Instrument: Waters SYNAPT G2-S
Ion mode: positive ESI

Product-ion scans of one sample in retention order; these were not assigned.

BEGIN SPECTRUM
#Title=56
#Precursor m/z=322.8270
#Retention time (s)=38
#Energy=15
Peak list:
106.9858 (5)
110.9597 (7)
112.0785 (6)
115.8540 (6)
119.1253 (7)
119.9952 (9)
122.9702 (5)
124.0621 (6)
136.9482 (10)
147.8388 (6)
152.1752 (7)
158.9321 (6)
164.9214 (10)
164.9302 (38)
173.0192 (6)
180.8949 (95)
180.9037 (100)
182.8923 (6)
182.9077 (6)
184.1478 (6)
186.9112 (24)
187.8856 (12)
196.8693 (23)
196.8802 (7)
202.8833 (26)
206.1204 (6)
212.8098 (6)
218.8625 (5)
233.1775 (5)
234.2884 (7)
258.3087 (5)
261.0274 (11)
297.7466 (8)
304.8305 (6)
305.0886 (7)
318.8415 (8)
END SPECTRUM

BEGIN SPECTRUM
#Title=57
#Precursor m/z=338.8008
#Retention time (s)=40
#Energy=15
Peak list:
116.0125 (20)
134.0170 (16)
146.0732 (14)
148.0331 (15)
152.9899 (30)
159.0094 (19)
164.9179 (11)
164.9309 (45)
178.0287 (16)
180.9089 (14)
182.0747 (13)
182.0808 (100)
183.0810 (15)
186.9076 (18)
186.9160 (18)
188.9140 (11)
189.0363 (14)
196.8735 (41)
196.8799 (41)
198.8667 (12)
202.8866 (35)
202.9013 (15)
204.8861 (11)
206.9811 (16)
207.0125 (20)
207.0210 (16)
214.0564 (45)
214.0613 (12)
215.0576 (15)
218.8594 (43)
233.0352 (13)
263.0477 (15)
275.9184 (26)
285.0905 (19)
285.1030 (14)
313.0974 (15)
END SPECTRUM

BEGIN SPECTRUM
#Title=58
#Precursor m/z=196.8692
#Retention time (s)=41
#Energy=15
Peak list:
102.0921 (100)
110.9757 (43)
125.0902 (57)
END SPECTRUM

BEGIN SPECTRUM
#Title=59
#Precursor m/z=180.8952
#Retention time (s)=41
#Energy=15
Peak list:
100.0771 (21)
101.0195 (29)
122.0725 (29)
164.0719 (100)
END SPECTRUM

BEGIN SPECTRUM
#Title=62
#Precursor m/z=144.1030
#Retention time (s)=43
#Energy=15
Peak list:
102.0552 (2)
144.1025 (100)
END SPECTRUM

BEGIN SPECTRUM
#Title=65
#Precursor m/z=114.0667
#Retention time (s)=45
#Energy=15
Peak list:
114.0677 (100)
114.0939 (31)
114.3090 (30)
END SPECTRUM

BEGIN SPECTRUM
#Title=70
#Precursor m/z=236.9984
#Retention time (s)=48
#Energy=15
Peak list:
100.0775 (5)
103.0580 (5)
108.0469 (7)
109.0771 (4)
110.0361 (5)
113.0483 (4)
114.0943 (4)
121.0751 (5)
126.0901 (7)
128.0508 (8)
128.1070 (29)
134.0592 (6)
136.0303 (4)
136.0767 (5)
141.8832 (4)
144.1039 (20)
146.0590 (14)
148.1155 (5)
149.0239 (5)
150.0581 (4)
152.1075 (6)
160.0801 (5)
165.0645 (11)
168.0881 (7)
169.0656 (4)
177.1048 (5)
178.0871 (5)
180.0865 (4)
193.1344 (9)
195.0759 (8)
195.0985 (4)
196.0970 (100)
198.1138 (5)
213.1623 (12)
220.0703 (4)
230.1617 (5)
END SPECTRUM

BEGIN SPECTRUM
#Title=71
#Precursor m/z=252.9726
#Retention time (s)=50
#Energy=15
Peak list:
106.0404 (16)
107.0722 (20)
108.0438 (48)
109.0758 (13)
110.0713 (23)
111.9879 (14)
123.0429 (14)
123.0568 (24)
125.0715 (82)
134.0421 (14)
136.0751 (13)
145.0808 (18)
146.0612 (16)
147.0440 (17)
147.0919 (21)
149.0216 (33)
150.0663 (27)
151.0731 (13)
152.0547 (33)
162.0764 (17)
163.0475 (17)
167.1159 (21)
180.0808 (27)
180.1057 (18)
190.0739 (20)
191.0654 (13)
191.0751 (18)
193.1073 (15)
193.1126 (17)
194.1238 (17)
195.1131 (100)
195.1196 (20)
210.0885 (16)
211.1528 (17)
216.0756 (20)
240.0862 (89)
END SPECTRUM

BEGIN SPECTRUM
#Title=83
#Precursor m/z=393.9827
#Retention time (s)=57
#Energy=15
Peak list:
113.9422 (20)
116.9273 (16)
117.9546 (14)
118.9833 (15)
123.9951 (17)
124.9888 (27)
129.9692 (24)
131.9499 (28)
139.9557 (23)
145.9640 (17)
145.9680 (23)
147.0558 (14)
155.9507 (17)
163.1086 (11)
164.9616 (11)
169.9648 (11)
172.9409 (12)
173.9659 (12)
174.9615 (12)
183.0075 (12)
186.0238 (11)
195.9805 (13)
196.8729 (14)
201.9548 (100)
203.0008 (13)
205.9865 (11)
208.8371 (30)
210.9352 (15)
222.0783 (11)
232.9413 (11)
233.0132 (12)
245.9964 (18)
281.1097 (12)
283.0669 (11)
295.1501 (11)
298.0709 (21)
END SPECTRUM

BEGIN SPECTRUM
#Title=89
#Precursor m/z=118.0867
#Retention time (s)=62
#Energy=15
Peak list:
118.0871 (100)
END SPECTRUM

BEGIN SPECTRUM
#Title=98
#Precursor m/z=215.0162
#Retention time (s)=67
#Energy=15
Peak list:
101.0378 (10)
118.9212 (36)
121.0065 (6)
121.0511 (30)
128.0728 (7)
129.1410 (7)
133.9684 (8)
136.0400 (10)
136.0741 (7)
136.8615 (13)
136.9334 (13)
137.0723 (14)
138.0527 (8)
138.0561 (19)
139.0631 (6)
139.9717 (8)
144.0679 (7)
144.0905 (6)
144.1027 (18)
148.9918 (13)
150.0904 (13)
150.8623 (8)
152.8176 (8)
154.9594 (8)
154.9997 (7)
164.9976 (9)
167.0426 (12)
167.9025 (6)
193.9006 (13)
196.9793 (7)
199.8849 (7)
200.1065 (7)
202.0119 (6)
203.0253 (100)
208.0788 (8)
210.2228 (10)
END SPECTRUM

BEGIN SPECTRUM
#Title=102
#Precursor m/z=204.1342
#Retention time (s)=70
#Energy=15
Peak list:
102.9440 (38)
103.0306 (40)
107.0490 (66)
116.0164 (32)
122.0980 (81)
124.9316 (40)
127.0870 (45)
130.0656 (98)
131.0480 (40)
131.0725 (60)
132.9079 (60)
133.0483 (62)
133.9398 (38)
134.0574 (68)
136.0787 (51)
146.0959 (92)
147.0539 (32)
149.0585 (34)
157.0783 (40)
158.1273 (30)
160.0529 (72)
186.0221 (36)
188.0451 (87)
189.1044 (32)
189.1214 (100)
END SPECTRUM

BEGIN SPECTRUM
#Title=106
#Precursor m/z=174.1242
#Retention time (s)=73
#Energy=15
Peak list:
106.0669 (20)
109.0297 (36)
124.9910 (21)
131.0605 (36)
144.0796 (26)
146.0603 (21)
147.0852 (20)
159.0438 (20)
161.0304 (17)
174.1242 (100)
END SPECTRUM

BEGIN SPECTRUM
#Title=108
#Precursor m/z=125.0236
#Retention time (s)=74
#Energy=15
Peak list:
124.0751 (100)
END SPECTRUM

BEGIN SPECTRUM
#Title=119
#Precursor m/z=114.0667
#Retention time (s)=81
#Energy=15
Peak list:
114.0660 (100)
END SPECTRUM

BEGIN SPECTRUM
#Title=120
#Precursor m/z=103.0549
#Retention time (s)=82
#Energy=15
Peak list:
103.0549 (100)
END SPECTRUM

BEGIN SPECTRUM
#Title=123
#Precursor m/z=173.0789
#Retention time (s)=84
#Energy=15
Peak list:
100.0790 (16)
103.0528 (40)
104.0508 (21)
104.0690 (23)
119.0742 (48)
129.0540 (41)
130.0516 (21)
130.0668 (100)
131.0510 (21)
132.0474 (63)
135.0573 (54)
139.0012 (25)
158.0605 (42)
159.0750 (38)
173.0789 (53)
END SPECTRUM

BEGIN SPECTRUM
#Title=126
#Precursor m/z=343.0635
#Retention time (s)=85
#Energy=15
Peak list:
113.9847 (30)
121.1016 (42)
129.9572 (49)
131.0040 (49)
135.0360 (39)
136.9290 (34)
136.9346 (39)
140.0376 (75)
143.0037 (72)
148.0959 (53)
149.0701 (74)
151.9219 (41)
152.0562 (70)
152.0699 (47)
153.9737 (37)
154.0071 (34)
154.9999 (83)
166.0839 (45)
168.1062 (38)
170.0168 (32)
170.0388 (32)
174.9873 (30)
179.9743 (38)
183.0003 (55)
184.0287 (100)
189.0453 (67)
197.9600 (43)
212.9828 (58)
227.9328 (33)
234.9276 (61)
237.0437 (37)
250.8119 (33)
267.1827 (39)
270.1495 (67)
285.9748 (47)
310.9559 (34)
END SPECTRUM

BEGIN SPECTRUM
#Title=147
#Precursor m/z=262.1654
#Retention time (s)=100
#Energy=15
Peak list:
113.1087 (21)
120.9597 (9)
122.0244 (11)
124.0235 (9)
131.0005 (10)
131.0608 (11)
132.0758 (11)
132.9051 (9)
133.9121 (16)
134.0999 (11)
139.0064 (12)
142.0169 (11)
144.1001 (14)
146.0590 (15)
152.0711 (25)
160.0740 (13)
161.0331 (13)
162.1167 (31)
165.0207 (11)
165.1148 (15)
174.0522 (12)
177.9752 (10)
179.9443 (15)
179.9751 (9)
180.9775 (26)
191.0443 (33)
193.0069 (11)
202.0490 (17)
202.0894 (11)
203.0165 (20)
205.0290 (10)
206.9553 (13)
219.1163 (21)
222.9883 (15)
239.7836 (9)
262.1650 (100)
END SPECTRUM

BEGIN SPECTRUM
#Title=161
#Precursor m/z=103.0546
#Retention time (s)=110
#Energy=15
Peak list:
102.0454 (100)
END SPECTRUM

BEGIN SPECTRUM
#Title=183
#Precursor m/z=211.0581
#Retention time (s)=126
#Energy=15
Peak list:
100.0799 (49)
103.0550 (40)
107.0505 (34)
108.0784 (67)
111.0564 (37)
114.0871 (36)
115.0526 (43)
116.0582 (100)
129.0219 (47)
132.0655 (46)
137.1086 (41)
139.0845 (50)
140.1088 (57)
147.0435 (47)
147.0937 (59)
150.0271 (49)
151.0397 (49)
152.0390 (97)
152.1052 (49)
153.0661 (40)
155.0711 (71)
164.1105 (66)
167.0822 (59)
167.0974 (66)
168.0706 (60)
169.9933 (41)
170.0839 (36)
174.0020 (39)
176.0733 (48)
184.0887 (41)
187.1157 (90)
192.0708 (53)
197.0674 (48)
197.0785 (36)
197.1737 (44)
200.0876 (53)
END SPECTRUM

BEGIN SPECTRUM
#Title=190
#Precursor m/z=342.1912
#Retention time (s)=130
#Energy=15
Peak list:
107.0859 (28)
111.9989 (8)
117.0688 (7)
121.0368 (9)
122.0366 (16)
123.0090 (7)
128.0712 (8)
134.0722 (6)
135.0827 (15)
137.0599 (100)
138.0625 (78)
139.9918 (7)
146.0586 (8)
147.0915 (6)
148.9918 (12)
149.1087 (6)
150.0561 (13)
150.0796 (7)
151.0795 (6)
154.0930 (10)
166.0881 (11)
167.1204 (7)
179.0708 (15)
181.0204 (6)
183.1378 (7)
203.1316 (11)
218.1030 (6)
219.1218 (9)
233.0914 (7)
237.1148 (10)
237.1549 (7)
265.1071 (18)
265.1139 (7)
284.1177 (11)
328.1425 (7)
342.1938 (18)
END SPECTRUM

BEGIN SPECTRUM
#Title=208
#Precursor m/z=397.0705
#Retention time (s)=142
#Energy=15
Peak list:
105.0364 (7)
105.0720 (10)
107.0497 (5)
120.0821 (7)
123.0291 (9)
139.0576 (10)
140.0654 (5)
147.0133 (8)
148.0144 (5)
161.1348 (7)
166.0824 (7)
172.0074 (6)
174.0237 (100)
175.0241 (10)
180.0497 (6)
184.0764 (8)
188.1125 (8)
192.0365 (6)
203.0726 (7)
208.0201 (6)
218.0132 (17)
221.0790 (27)
221.1021 (11)
223.0943 (25)
225.1051 (12)
225.1107 (20)
227.1422 (10)
237.0804 (16)
237.9914 (8)
241.1667 (6)
245.0366 (7)
263.0529 (6)
287.0885 (9)
309.0909 (6)
333.1165 (6)
381.1190 (7)
END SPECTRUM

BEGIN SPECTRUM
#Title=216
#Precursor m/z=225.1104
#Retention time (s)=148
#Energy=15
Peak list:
106.0742 (37)
107.0602 (46)
115.0550 (38)
117.0587 (33)
118.0871 (37)
119.0825 (37)
123.0570 (46)
127.0824 (36)
131.0480 (41)
132.0634 (28)
132.9045 (37)
134.0994 (44)
139.1120 (37)
141.0540 (41)
142.0682 (46)
148.9227 (44)
149.0213 (40)
149.1105 (30)
153.0176 (33)
159.0669 (30)
166.9828 (32)
167.0842 (44)
168.0734 (37)
169.0883 (37)
171.0899 (40)
179.0412 (45)
179.0878 (34)
179.1080 (30)
181.0410 (34)
181.0756 (34)
183.0827 (34)
188.0008 (34)
199.0865 (38)
210.0619 (49)
210.0667 (100)
212.0660 (63)
END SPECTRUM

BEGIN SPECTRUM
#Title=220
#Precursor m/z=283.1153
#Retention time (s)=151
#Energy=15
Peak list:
103.0563 (16)
107.0490 (17)
118.0701 (27)
120.0817 (42)
121.0655 (16)
123.0430 (14)
128.0499 (17)
128.0648 (20)
130.0633 (22)
140.9848 (16)
144.0816 (14)
157.0532 (25)
160.9942 (14)
170.0901 (14)
173.1100 (21)
176.1110 (16)
181.0615 (15)
181.0822 (14)
182.1017 (19)
183.1171 (14)
183.1663 (18)
187.1195 (16)
194.1157 (16)
198.0005 (32)
202.0189 (16)
204.0324 (16)
204.9697 (23)
210.0715 (16)
214.0532 (15)
222.0786 (22)
225.0834 (20)
237.0892 (16)
261.0491 (16)
265.1368 (26)
270.0787 (25)
283.1140 (100)
END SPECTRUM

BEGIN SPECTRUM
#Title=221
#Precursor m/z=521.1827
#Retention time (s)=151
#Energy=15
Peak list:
123.0818 (4)
147.0408 (3)
147.0462 (4)
197.0457 (3)
242.0499 (6)
252.1258 (4)
290.0779 (3)
293.1557 (5)
303.1563 (4)
312.1700 (3)
345.1526 (100)
345.2026 (4)
346.1507 (10)
346.1579 (10)
347.1517 (3)
347.1984 (5)
399.3904 (4)
410.1974 (3)
521.1766 (9)
END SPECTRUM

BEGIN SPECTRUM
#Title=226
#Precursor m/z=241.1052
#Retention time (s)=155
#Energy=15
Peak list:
102.0501 (5)
108.0429 (4)
109.0342 (4)
112.0234 (5)
116.1076 (18)
117.0709 (4)
118.0732 (4)
119.0795 (5)
119.0871 (6)
121.0275 (4)
123.0802 (4)
129.0674 (11)
130.0497 (100)
136.0640 (6)
139.0555 (4)
139.9924 (4)
140.0519 (7)
143.0849 (6)
144.0816 (4)
146.1062 (5)
147.0744 (13)
150.1471 (6)
157.0148 (4)
160.0866 (6)
165.0543 (5)
165.0797 (4)
167.0850 (8)
169.0542 (6)
172.0707 (4)
178.0977 (5)
181.0174 (4)
184.0765 (14)
196.1577 (4)
198.0954 (4)
212.0584 (5)
215.1216 (6)
END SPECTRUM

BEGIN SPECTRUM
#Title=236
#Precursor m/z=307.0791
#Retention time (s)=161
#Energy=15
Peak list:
113.9784 (7)
114.0675 (6)
121.0655 (12)
126.9488 (9)
139.0768 (5)
140.9513 (6)
141.1383 (6)
142.0427 (5)
147.0128 (30)
147.9832 (86)
148.0180 (7)
148.9855 (9)
152.0539 (6)
153.9793 (5)
155.1571 (5)
160.0831 (5)
163.0069 (100)
164.0122 (12)
165.0216 (11)
176.0518 (7)
177.0317 (12)
179.0883 (10)
181.0109 (7)
183.0791 (6)
199.0193 (9)
211.0873 (7)
226.9669 (12)
227.0182 (6)
236.8339 (6)
254.0465 (14)
257.1860 (5)
259.0685 (8)
261.0532 (6)
263.7358 (6)
279.1013 (6)
290.3302 (5)
END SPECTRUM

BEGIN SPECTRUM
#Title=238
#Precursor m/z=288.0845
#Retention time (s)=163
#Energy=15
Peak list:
107.0760 (38)
121.1003 (37)
128.0628 (63)
131.9523 (42)
132.9639 (62)
133.9815 (62)
145.0651 (100)
145.1036 (38)
147.0440 (83)
148.0824 (85)
155.0713 (38)
156.0796 (50)
157.1023 (37)
160.0776 (70)
160.9721 (53)
163.0079 (67)
163.9923 (87)
164.1460 (65)
166.0667 (43)
170.0606 (45)
172.0817 (53)
185.0832 (53)
186.0744 (62)
187.0478 (78)
187.1135 (72)
190.0989 (38)
191.1078 (82)
197.0459 (38)
198.0615 (45)
210.0904 (53)
210.0956 (46)
224.0957 (40)
226.0909 (67)
229.0493 (45)
249.0581 (62)
278.2434 (38)
END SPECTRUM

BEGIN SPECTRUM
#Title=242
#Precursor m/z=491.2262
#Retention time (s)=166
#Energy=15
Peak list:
143.0849 (39)
145.0648 (33)
155.0847 (40)
157.1016 (50)
163.0759 (56)
167.0863 (34)
169.1011 (40)
171.0811 (40)
171.1166 (47)
180.0914 (39)
181.1012 (41)
193.1010 (59)
195.1148 (43)
205.1004 (44)
207.1165 (58)
209.0959 (48)
209.1342 (35)
211.1115 (50)
219.1163 (44)
221.1342 (54)
231.1182 (34)
233.1298 (35)
235.1122 (51)
237.1293 (37)
249.1263 (36)
261.1285 (41)
263.1401 (40)
265.1222 (36)
279.1385 (45)
315.0860 (42)
321.1848 (100)
333.1486 (35)
349.1800 (77)
367.1922 (43)
409.2010 (34)
455.2085 (53)
END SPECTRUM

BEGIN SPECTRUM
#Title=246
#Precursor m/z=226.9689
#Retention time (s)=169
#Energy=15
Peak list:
108.0461 (9)
108.0590 (8)
109.1042 (15)
111.0217 (9)
118.0639 (7)
120.0338 (11)
128.0580 (7)
128.0629 (7)
129.0614 (8)
132.0055 (11)
144.0834 (14)
145.0752 (16)
147.9823 (100)
148.9900 (37)
151.0529 (10)
151.9724 (8)
153.0710 (7)
153.1006 (12)
155.0818 (8)
156.0694 (13)
158.0736 (7)
166.0402 (10)
166.1590 (9)
167.0703 (8)
167.0846 (12)
169.0178 (7)
169.0603 (7)
179.9896 (8)
181.0997 (8)
183.0342 (11)
183.1200 (10)
184.0528 (13)
188.0566 (10)
189.0556 (8)
196.8787 (8)
202.0305 (14)
END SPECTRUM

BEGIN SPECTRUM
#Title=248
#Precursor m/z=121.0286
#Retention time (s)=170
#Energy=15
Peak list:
100.9370 (10)
102.0788 (8)
102.0832 (7)
105.1377 (7)
106.8800 (8)
107.9768 (4)
111.9587 (8)
113.8420 (10)
121.0298 (100)
END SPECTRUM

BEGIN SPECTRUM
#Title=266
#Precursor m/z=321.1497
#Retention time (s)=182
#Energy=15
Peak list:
117.8821 (6)
121.0482 (8)
125.8935 (8)
126.0925 (6)
128.8780 (7)
133.0306 (6)
146.9307 (5)
147.0085 (6)
147.0158 (6)
151.0766 (9)
155.0718 (5)
178.0076 (6)
178.0861 (5)
184.1986 (10)
185.0981 (5)
193.0494 (5)
195.0761 (9)
199.1097 (5)
201.0261 (6)
210.0016 (6)
211.0852 (6)
221.9644 (6)
229.0882 (5)
241.0357 (5)
251.1157 (10)
257.0334 (6)
258.1558 (9)
258.1642 (9)
272.1283 (5)
274.9362 (6)
277.2282 (10)
281.0645 (8)
282.1150 (5)
293.2179 (12)
307.1495 (5)
321.1493 (100)
END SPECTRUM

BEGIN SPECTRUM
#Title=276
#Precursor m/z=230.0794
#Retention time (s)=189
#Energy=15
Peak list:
101.0063 (34)
105.0679 (100)
115.0534 (31)
117.0695 (87)
118.9987 (31)
122.0618 (26)
128.8714 (28)
130.9289 (54)
131.0536 (33)
132.9046 (36)
135.9820 (38)
139.0541 (33)
145.0640 (28)
146.0950 (75)
149.1942 (31)
149.9109 (32)
150.0480 (62)
150.9142 (62)
150.9508 (46)
155.0874 (70)
158.0703 (31)
168.9225 (33)
169.0684 (29)
173.1308 (62)
175.0977 (56)
176.1170 (51)
177.1045 (38)
183.1087 (31)
188.0594 (33)
192.0243 (36)
196.0540 (69)
198.1308 (51)
200.9955 (28)
202.1075 (28)
205.1054 (69)
208.9951 (44)
END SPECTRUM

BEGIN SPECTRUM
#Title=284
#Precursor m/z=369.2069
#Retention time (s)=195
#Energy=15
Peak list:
115.0522 (3)
126.9702 (5)
130.0094 (4)
134.9903 (3)
135.1071 (3)
135.1122 (3)
136.0012 (3)
149.1322 (5)
158.9017 (3)
165.0734 (4)
175.0773 (3)
184.0467 (4)
188.0504 (3)
188.9689 (3)
191.1102 (5)
192.9837 (3)
193.1158 (4)
201.1028 (4)
211.7661 (6)
233.1333 (3)
237.0044 (3)
240.0813 (3)
245.2601 (5)
247.1702 (4)
259.1805 (3)
262.1941 (3)
277.2617 (3)
284.1512 (3)
297.2447 (4)
317.1289 (4)
332.3278 (4)
332.6687 (3)
341.8127 (3)
343.0708 (5)
353.8778 (3)
369.2064 (100)
END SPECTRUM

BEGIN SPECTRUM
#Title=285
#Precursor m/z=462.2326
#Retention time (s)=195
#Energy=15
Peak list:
113.0220 (8)
137.0610 (5)
137.0933 (8)
141.0189 (15)
142.0669 (6)
147.0663 (7)
195.0435 (5)
203.1074 (6)
211.0571 (5)
213.0566 (5)
217.0338 (6)
221.1065 (8)
223.0172 (8)
227.1263 (18)
244.9770 (6)
253.0496 (9)
261.0595 (10)
277.0170 (5)
287.0578 (10)
287.0892 (6)
287.1249 (26)
287.2018 (6)
289.1030 (7)
289.1416 (8)
290.1487 (6)
306.9428 (5)
315.1034 (6)
320.1329 (15)
327.0538 (5)
336.9444 (5)
340.9289 (5)
346.8659 (10)
385.9552 (5)
403.1598 (8)
425.1215 (5)
462.2333 (100)
END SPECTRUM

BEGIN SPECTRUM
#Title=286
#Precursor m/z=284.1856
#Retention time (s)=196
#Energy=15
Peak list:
110.0701 (16)
121.1030 (14)
124.9891 (11)
129.0719 (25)
131.0881 (22)
145.1062 (23)
147.0852 (13)
151.9947 (16)
153.0022 (35)
154.0660 (29)
156.0824 (16)
157.0641 (12)
159.0127 (17)
159.1041 (15)
160.8806 (15)
163.9948 (13)
167.0610 (12)
168.0686 (23)
170.0806 (12)
172.8384 (12)
173.0933 (13)
184.0757 (100)
184.9962 (20)
192.8732 (12)
196.0762 (11)
198.0197 (43)
198.0299 (16)
199.0532 (13)
201.9938 (15)
210.9238 (11)
213.0760 (24)
213.1323 (13)
215.1264 (27)
216.0346 (32)
225.1628 (16)
264.8941 (13)
END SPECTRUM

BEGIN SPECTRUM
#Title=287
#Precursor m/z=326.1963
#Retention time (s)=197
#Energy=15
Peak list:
107.0871 (42)
115.0530 (40)
121.1005 (31)
123.0791 (25)
128.0697 (38)
131.0860 (26)
133.0547 (33)
134.0549 (31)
139.1162 (42)
149.0821 (24)
154.1227 (27)
164.0511 (24)
167.1059 (91)
171.0607 (28)
176.9910 (29)
178.0731 (33)
192.8723 (80)
199.1114 (29)
207.8752 (28)
208.8939 (31)
209.8688 (62)
209.8765 (100)
213.0781 (28)
227.1394 (24)
227.8829 (80)
228.8824 (54)
229.1360 (23)
231.0705 (25)
232.0765 (23)
236.7700 (41)
253.1467 (27)
265.1547 (27)
269.0794 (31)
292.0420 (45)
292.7401 (36)
312.1801 (28)
END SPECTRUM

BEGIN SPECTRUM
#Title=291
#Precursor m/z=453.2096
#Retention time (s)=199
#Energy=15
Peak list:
119.0853 (21)
164.9324 (26)
166.0720 (27)
173.1030 (21)
175.0984 (22)
183.0103 (25)
199.0214 (42)
200.0712 (29)
219.0376 (23)
219.0986 (22)
227.0798 (26)
227.2224 (29)
254.0029 (26)
256.8333 (29)
265.0737 (25)
277.0578 (23)
277.1364 (43)
277.1759 (24)
278.1739 (42)
278.1833 (70)
279.1491 (23)
279.1615 (81)
279.1867 (38)
279.1922 (100)
279.1999 (29)
280.0759 (37)
280.0974 (24)
299.0562 (34)
319.8296 (25)
364.0971 (47)
392.1575 (22)
396.4852 (32)
404.1506 (22)
419.1061 (25)
422.6949 (39)
453.2089 (43)
END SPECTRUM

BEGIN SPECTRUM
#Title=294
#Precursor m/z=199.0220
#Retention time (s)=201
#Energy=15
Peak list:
104.9494 (26)
106.0438 (47)
106.9810 (21)
111.0461 (100)
115.0578 (21)
116.9864 (24)
117.0663 (29)
120.0767 (18)
121.0391 (22)
122.0606 (29)
125.0599 (17)
127.0535 (17)
127.0582 (53)
129.0690 (17)
130.0641 (34)
131.0836 (31)
132.0912 (32)
132.9035 (17)
134.9908 (21)
141.0730 (38)
144.0454 (15)
145.0144 (21)
145.0593 (27)
148.0423 (18)
156.0978 (23)
158.9956 (34)
159.1169 (20)
161.9037 (16)
170.1101 (14)
171.0434 (16)
171.1893 (22)
172.0841 (16)
185.9364 (20)
187.0507 (27)
193.0701 (15)
194.1435 (34)
END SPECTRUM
